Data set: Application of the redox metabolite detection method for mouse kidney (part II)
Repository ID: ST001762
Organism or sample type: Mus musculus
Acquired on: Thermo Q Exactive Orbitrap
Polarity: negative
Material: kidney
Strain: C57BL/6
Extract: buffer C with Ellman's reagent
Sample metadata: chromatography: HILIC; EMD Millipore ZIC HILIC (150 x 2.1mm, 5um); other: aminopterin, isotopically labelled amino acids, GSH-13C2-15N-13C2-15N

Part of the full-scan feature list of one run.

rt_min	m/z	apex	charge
5.89	165.997	3.1e5	-
5.89	394.987	3.0e5	-
5.89	351.056	2.9e5	-
5.89	470.110	1.2e5	-
5.89	505.002	1.1e5	-
5.89	543.140	8.6e4	-
5.89	108.004	7.5e4	-
5.91	155.002	6.9e5	-
5.91	135.036	8.2e4	-
5.94	275.996	4.8e5	-
5.94	352.089	1.5e5	-
5.94	305.029	1.2e5	-
5.94	290.059	1.0e5	-
5.94	169.087	9.0e4	-
5.94	213.186	7.9e4	-
5.94	173.001	7.8e4	-
5.96	197.031	4.2e5	1
5.96	366.997	3.9e5	-
5.96	267.093	8.3e4	-
5.96	334.078	7.2e4	-
5.98	365.015	1.5e5	-
5.99	123.999	7.1e5	1
5.99	136.028	2.8e5	-
5.99	536.158	2.3e5	1
5.99	557.138	2.2e5	1
5.99	141.017	1.3e5	-
5.99	248.021	1.1e5	-
5.99	74.025	9.4e4	-
5.99	154.015	8.4e4	-
5.99	127.004	7.6e4	-
5.99	100.004	7.1e4	-
6.01	155.002	7.1e5	-
6.01	116.035	6.7e5	-
6.01	241.020	6.4e5	1
6.01	150.002	4.2e5	-
6.01	142.998	4.2e5	-
6.01	291.008	3.6e5	1
6.01	321.001	3.2e5	-
6.01	163.025	2.9e5	-
6.01	386.973	2.4e5	-
